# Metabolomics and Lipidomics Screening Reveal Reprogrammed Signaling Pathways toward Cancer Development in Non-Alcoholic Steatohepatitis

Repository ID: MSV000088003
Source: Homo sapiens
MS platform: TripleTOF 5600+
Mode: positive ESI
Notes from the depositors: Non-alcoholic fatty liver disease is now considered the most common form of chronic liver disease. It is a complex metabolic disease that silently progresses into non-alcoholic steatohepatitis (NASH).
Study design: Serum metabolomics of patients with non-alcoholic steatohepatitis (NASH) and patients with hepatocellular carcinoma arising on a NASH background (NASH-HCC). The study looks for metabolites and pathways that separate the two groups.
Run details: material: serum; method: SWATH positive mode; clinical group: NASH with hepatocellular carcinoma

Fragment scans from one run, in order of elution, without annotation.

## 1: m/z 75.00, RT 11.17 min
> 53.0022 29
> 53.0397 3
> 59.0472 100
> 60.0493 7
> 61.0262 12
> 65.0378 7
> 69.0436 11
> 70.0650 7
> 72.0801 4

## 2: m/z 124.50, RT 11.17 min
> 55.0551 7
> 56.0514 7
> 58.0660 40
> 59.0500 29
> 59.0736 10
> 60.0464 7
> 65.0390 12
> 69.0704 8
> 70.0659 20
> 72.0810 23
> 73.0641 17
> 84.0452 14
> 86.0960 16
> 91.0556 10
> 92.0546 8
> 104.1055 10
> 114.0913 8
> 116.0705 18
> 117.0701 7
> 118.0876 100
> 119.0877 7
> 122.0979 9

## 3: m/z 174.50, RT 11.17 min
> 55.0543 48
> 59.0512 47
> 79.0562 48
> 91.0544 47
> 93.0687 55
> 105.0704 63
> 117.0648 43
> 120.0813 88
> 130.0630 60
> 135.0476 79
> 135.0999 74
> 143.0851 44
> 147.1198 56
> 149.0251 100
> 150.1041 44
> 157.0969 72
> 160.0653 51
> 161.0965 47
> 162.1117 97
> 163.1269 53
> 170.1006 86
> 171.1477 50

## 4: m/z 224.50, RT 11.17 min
> 69.0690 34
> 91.0539 32
> 93.0695 31
> 114.1261 34
> 129.0669 34
> 133.1004 36
> 137.0961 32
> 149.0227 85
> 149.1322 32
> 159.0658 40
> 166.1564 46
> 170.1093 37
> 188.0642 31
> 194.1540 47
> 203.0596 38
> 205.1593 100
> 206.1629 29
> 209.1154 69
> 212.1633 92
> 217.1033 30
> 219.1719 35
> 220.1777 62

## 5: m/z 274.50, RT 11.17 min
> 57.0687 3
> 85.0276 24
> 121.0266 5
> 149.0220 100
> 150.0271 9
> 201.0465 4
> 203.1064 3
> 205.0851 9
> 229.1437 12
> 239.1468 3
> 252.1550 3

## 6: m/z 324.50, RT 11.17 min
> 85.0278 25
> 215.1182 51
> 216.1118 17
> 239.1179 15
> 241.0950 19
> 241.1372 13
> 255.1142 27
> 256.1127 12
> 267.1628 12
> 269.1311 21
> 283.1140 19
> 284.1113 14
> 285.1608 19
> 287.1442 25
> 301.1231 18
> 310.2017 69
> 311.2112 17
> 312.2229 13
> 313.1585 88
> 314.1607 24
> 315.1341 100
> 316.1359 17

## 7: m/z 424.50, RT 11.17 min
> 112.8952 20
> 133.0919 15
> 185.1200 27
> 215.1330 15
> 221.0827 14
> 295.1096 18
> 299.1417 18
> 313.1517 100
> 314.1648 14
> 315.2509 21
> 335.2123 14
> 385.1939 15
> 401.1729 33
> 405.2307 14
> 409.1941 30
> 409.2629 21
> 412.2827 37
> 414.3056 24
> 415.1475 32
> 415.2311 20
> 416.2568 15
> 419.2086 13

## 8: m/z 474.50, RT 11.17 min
> 221.0823 28
> 275.1641 29
> 313.1533 52
> 314.1734 39
> 341.0210 89
> 342.0211 33
> 345.1431 61
> 351.1106 49
> 369.1189 39
> 412.2866 62
> 429.0849 100
> 430.0877 56
> 430.2947 33
> 431.0775 38
> 445.1164 100
> 446.1208 63
> 447.1264 56
> 453.2550 31
> 462.1486 30
> 462.2740 44
> 469.1953 30
> 470.2209 72

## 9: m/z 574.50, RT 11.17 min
> 343.1678 66
> 345.1381 26
> 391.1500 52
> 551.2278 59
> 552.2137 40
> 554.2552 44
> 555.3279 24
> 558.3195 24
> 559.4839 31
> 560.3470 28
> 561.2159 30
> 561.3480 24
> 562.2988 30
> 563.2804 52
> 564.3716 44
> 565.2475 26
> 565.3427 27
> 567.1889 100
> 569.2899 58
> 571.2522 25
> 572.3000 60
> 572.9925 74

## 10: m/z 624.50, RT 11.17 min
> 355.0727 80
> 356.0695 25
> 357.0664 19
> 412.2912 22
> 414.2981 21
> 464.2211 18
> 587.2953 27
> 602.3369 18
> 605.2414 17
> 606.3417 18
> 607.2522 18
> 608.3491 18
> 609.3085 36
> 610.1876 100
> 611.1870 85
> 612.1815 52
> 613.1788 25
> 613.3038 39
> 615.1981 18
> 619.2452 37
> 620.2556 18
> 621.2502 19

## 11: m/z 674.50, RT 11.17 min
> 389.1644 29
> 464.2854 64
> 466.3081 36
> 482.2939 44
> 500.3068 34
> 635.2853 29
> 647.2294 32
> 649.2531 61
> 653.3093 69
> 654.2822 54
> 655.3275 34
> 657.2376 57
> 661.2399 49
> 663.2971 51
> 664.3238 100
> 665.2836 42
> 666.3303 37
> 667.2001 30
> 667.3246 40
> 669.2914 71
> 671.3018 53
> 672.2751 27

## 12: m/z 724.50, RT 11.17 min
> 607.1354 29
> 608.1252 40
> 626.1412 27
> 645.3354 31
> 687.2125 77
> 701.2471 31
> 702.3627 29
> 703.2282 29
> 704.3605 71
> 705.3696 43
> 706.3837 48
> 707.2391 43
> 708.3828 27
> 709.2523 75
> 711.2721 50
> 712.2773 27
> 713.3217 45
> 714.3008 26
> 715.3154 29
> 717.3021 54
> 719.2344 100
> 720.3883 28

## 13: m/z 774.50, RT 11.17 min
> 752.2241 38
> 752.4612 43
> 754.2792 67
> 755.2639 43
> 755.3697 43
> 756.4087 64
> 758.2070 100
> 758.3458 38
> 759.3055 38
> 759.3834 41
> 760.2086 57
> 761.2993 38
> 761.3914 86
> 762.2178 38
> 764.3372 67
> 765.2253 53
> 766.1414 83
> 768.3922 81
> 769.4139 38
> 770.3763 58
> 771.3466 62
> 772.3979 93

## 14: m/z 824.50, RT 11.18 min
> 801.2549 61
> 802.3865 32
> 803.0468 53
> 803.2944 49
> 804.3536 36
> 805.2428 33
> 806.4708 57
> 807.3779 41
> 808.4724 100
> 809.5245 51
> 809.8926 37
> 811.3843 41
> 812.4972 49
> 813.4344 64
> 815.4026 37
> 816.2339 33
> 816.3170 58
> 816.4971 33
> 817.4366 59
> 818.2858 53
> 818.4208 41
> 819.3750 76

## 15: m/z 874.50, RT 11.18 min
> 835.4072 78
> 851.2604 65
> 851.5135 49
> 852.4867 69
> 853.5534 65
> 854.2074 100
> 855.3763 55
> 856.5437 58
> 857.4835 65
> 857.7708 65
> 859.5060 91
> 860.4588 54
> 860.5397 100
> 861.4650 84
> 862.3721 51
> 863.4597 56
> 864.4750 51
> 869.3379 61
> 870.4215 47
> 871.2324 47
> 871.4553 49
> 872.5459 47

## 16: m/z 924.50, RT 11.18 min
> 890.2470 64
> 899.7797 56
> 901.4958 70
> 902.4574 94
> 903.4415 74
> 905.3516 56
> 905.4926 62
> 908.8154 79
> 908.8878 53
> 909.2311 71
> 910.4637 53
> 911.4073 74
> 911.8815 50
> 912.9283 53
> 914.3029 53
> 914.4481 100
> 917.4478 86
> 918.4595 56
> 919.0917 59
> 920.4237 59
> 921.3510 71
> 921.4932 59

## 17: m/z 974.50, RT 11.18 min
> 953.2779 44
> 954.4119 44
> 957.4550 74
> 957.5266 70
> 958.4760 56
> 959.3759 53
> 959.4591 47
> 960.0745 59
> 960.2394 62
> 960.4609 82
> 961.7775 65
> 962.5090 100
> 963.0746 62
> 963.3909 62
> 963.4954 56
> 964.4091 50
> 964.5079 47
> 967.3520 89
> 967.5159 62
> 968.7745 47
> 971.4244 47
> 971.7875 71

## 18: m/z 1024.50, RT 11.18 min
> 1001.4883 61
> 1001.8423 59
> 1002.5023 69
> 1002.6069 29
> 1003.4609 100
> 1004.2980 46
> 1004.4879 29
> 1004.6057 35
> 1007.3091 31
> 1007.5540 38
> 1009.6098 31
> 1011.5565 54
> 1012.3694 54
> 1013.9176 31
> 1014.2279 31
> 1014.6168 39
> 1016.1313 31
> 1016.5049 29
> 1016.6212 81
> 1021.5288 52
> 1022.3266 31
> 1022.3804 41

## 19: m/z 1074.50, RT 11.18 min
> 204.0858 40
> 1049.5751 38
> 1051.8132 38
> 1052.0596 40
> 1053.5480 100
> 1054.4636 41
> 1054.5955 39
> 1057.4788 73
> 1058.0432 46
> 1058.4525 52
> 1058.5734 39
> 1059.4559 48
> 1060.8234 35
> 1062.4015 54
> 1065.5410 79
> 1066.5677 70
> 1067.5386 56
> 1067.9186 39
> 1070.1771 53
> 1070.7383 35
> 1071.4594 46
> 1071.6465 54

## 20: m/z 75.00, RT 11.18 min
> 50.0161 3
> 51.0258 3
> 53.0014 7
> 53.0376 4
> 54.0378 6
> 55.0531 6
> 59.0482 100
> 60.0481 4
> 60.0810 3
> 61.0267 12
> 61.0385 4
> 69.0434 14

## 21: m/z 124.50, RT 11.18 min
> 55.0541 5
> 57.0678 8
> 58.0655 31
> 59.0493 34
> 59.0737 13
> 65.0376 8
> 67.0564 7
> 70.0661 19
> 72.0815 17
> 73.0657 15
> 84.0462 12
> 91.0555 19
> 108.0850 8
> 114.0620 7
> 114.0925 12
> 117.0635 9
> 118.0872 100
> 120.0403 6
> 120.0842 7
> 121.0295 11
> 121.0612 6
> 122.0980 6

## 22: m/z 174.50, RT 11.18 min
> 77.0384 62
> 79.0552 52
> 81.0698 71
> 103.0543 52
> 107.0544 58
> 120.0807 89
> 125.0926 58
> 130.0658 92
> 133.0656 82
> 135.0424 97
> 135.1113 63
> 143.0708 53
> 149.0212 93
> 153.0883 54
> 153.1262 55
> 159.0787 62
> 162.1117 100
> 163.0399 75
> 165.0505 82
> 165.1223 85
> 167.1015 95
> 169.1225 63

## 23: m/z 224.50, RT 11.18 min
> 77.0367 30
> 117.0664 36
> 130.0705 32
> 131.0830 36
> 133.0969 38
> 149.0219 100
> 151.1104 31
> 159.0654 41
> 161.0979 29
> 163.1093 35
> 165.0536 29
> 166.1577 35
> 177.1259 37
> 186.1119 29
> 194.1522 40
> 205.1597 91
> 209.1180 94
> 212.1649 81
> 213.1559 37
> 217.1042 44
> 219.1729 33
> 220.1799 39

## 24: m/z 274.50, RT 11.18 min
> 85.0292 22
> 149.0242 100
> 150.0279 10
> 193.1214 4
> 203.1098 3
> 205.0866 6
> 217.1252 3
> 225.0980 4
> 229.1462 12
> 249.1521 4
> 265.0998 3

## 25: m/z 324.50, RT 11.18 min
> 85.0285 27
> 215.1175 38
> 216.1133 16
> 227.1161 13
> 239.1190 14
> 241.0968 16
> 251.1243 14
> 255.1118 21
> 269.1320 22
> 283.1074 20
> 287.1417 16
> 297.1205 20
> 300.2170 17
> 301.1150 26
> 310.2003 72
> 311.2050 17
> 312.2280 20
> 313.1551 100
> 314.1577 23
> 315.1318 90
> 316.1246 27
> 317.1215 13

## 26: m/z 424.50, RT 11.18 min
> 112.8947 39
> 149.0222 56
> 185.1148 61
> 221.0796 35
> 223.1652 34
> 295.1037 38
> 313.1548 91
> 363.2087 35
> 385.1955 54
> 401.1649 85
> 402.1756 42
> 403.1672 37
> 405.2226 60
> 406.2144 36
> 409.1719 53
> 410.2698 48
> 412.2812 100
> 413.2223 53
> 413.2797 62
> 415.1534 79
> 416.1645 55
> 418.1423 35

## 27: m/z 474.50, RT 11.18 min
> 221.0851 40
> 275.1578 37
> 313.1498 51
> 314.1743 36
> 317.1381 36
> 337.2484 37
> 341.0173 100
> 342.0115 37
> 345.1428 76
> 351.1048 36
> 369.1184 43
> 412.2837 45
> 429.0874 80
> 430.2890 47
> 445.1220 93
> 446.1211 36
> 455.2084 36
> 462.2664 53
> 463.2248 38
> 464.2165 74
> 465.2103 45
> 470.2262 45

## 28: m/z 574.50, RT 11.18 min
> 343.1634 100
> 375.1818 28
> 389.1935 18
> 391.1487 29
> 551.2152 33
> 553.2622 31
> 555.2937 34
> 557.2725 22
> 558.3417 35
> 559.2402 25
> 561.1945 18
> 561.3563 27
> 562.2571 19
> 563.2621 22
> 564.3312 22
> 565.2644 47
> 567.1904 71
> 568.1865 30
> 569.2512 19
> 569.3068 21
> 570.2823 17
> 571.2946 27

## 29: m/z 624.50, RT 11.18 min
> 221.0816 17
> 281.0470 13
> 341.1183 11
> 355.0690 60
> 356.0714 21
> 357.0722 23
> 587.2841 11
> 600.3043 14
> 607.2722 14
> 608.3596 20
> 610.1862 100
> 611.1870 67
> 612.1917 55
> 613.1845 18
> 613.3258 11
> 614.3029 12
> 617.2004 14
> 619.2459 25
> 620.2349 11
> 621.2363 29
> 621.3286 15
> 622.3451 13

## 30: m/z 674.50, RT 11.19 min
> 341.0159 59
> 429.0845 63
> 464.2842 100
> 482.2911 70
> 637.2637 57
> 649.2338 76
> 651.2625 72
> 651.3115 76
> 653.2876 100
> 654.2921 61
> 657.2418 91
> 657.3725 58
> 659.3564 61
> 663.4104 58
> 664.3369 67
> 665.2743 90
> 665.3397 64
> 666.3112 68
> 667.2967 58
> 669.2586 64
> 669.3134 62
> 672.2969 88
